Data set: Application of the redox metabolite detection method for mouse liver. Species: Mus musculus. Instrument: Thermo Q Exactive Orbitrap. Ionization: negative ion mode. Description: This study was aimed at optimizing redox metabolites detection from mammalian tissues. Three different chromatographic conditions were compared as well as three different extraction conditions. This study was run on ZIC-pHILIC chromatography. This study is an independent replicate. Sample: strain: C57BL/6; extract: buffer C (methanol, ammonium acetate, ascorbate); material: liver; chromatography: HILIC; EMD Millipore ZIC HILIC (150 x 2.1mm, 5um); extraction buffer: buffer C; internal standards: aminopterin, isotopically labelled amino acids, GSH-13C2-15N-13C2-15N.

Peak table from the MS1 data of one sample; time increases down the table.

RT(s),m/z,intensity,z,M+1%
100,225.150,2.5e4,-,-
100,138.942,2.3e4,-,-
100,257.925,2.1e4,-,-
101,195.906,2.2e4,-,-
103,194.869,3.1e4,-,-
103,163.040,2.7e4,-,-
103,223.076,2.6e4,-,-
103,381.374,2.6e4,-,-
103,143.035,2.1e4,-,-
104,773.539,1.7e5,1,40
104,795.522,9.2e4,1,51
104,841.509,8.8e4,1,71
104,791.492,7.1e4,1,50
104,839.493,4.6e4,-,-
104,125.900,3.5e4,-,-
104,815.492,2.9e4,-,-
104,602.447,2.4e4,-,-
106,473.310,1.0e5,1,26
106,416.761,6.9e4,2,59
106,585.436,4.2e4,1,47
106,574.453,4.2e4,1,33
106,604.463,3.4e4,1,36
106,461.250,2.9e4,2,57
106,782.503,1.6e5,1,60
106,771.523,1.6e5,1,50
106,883.540,1.5e5,1,58
106,833.522,1.5e5,-,-
106,769.508,9.9e4,1,34
106,793.507,9.0e4,-,-
106,402.746,6.1e4,2,58
106,843.523,5.5e4,-,-
106,736.523,4.7e4,1,49
106,881.525,4.2e4,-,-
106,390.746,4.1e4,-,-
106,832.516,4.0e4,-,-
106,861.553,3.6e4,-,-
106,855.508,3.4e4,-,-
106,743.491,3.4e4,-,-
106,367.232,3.3e4,-,-
106,332.174,3.2e4,-,-
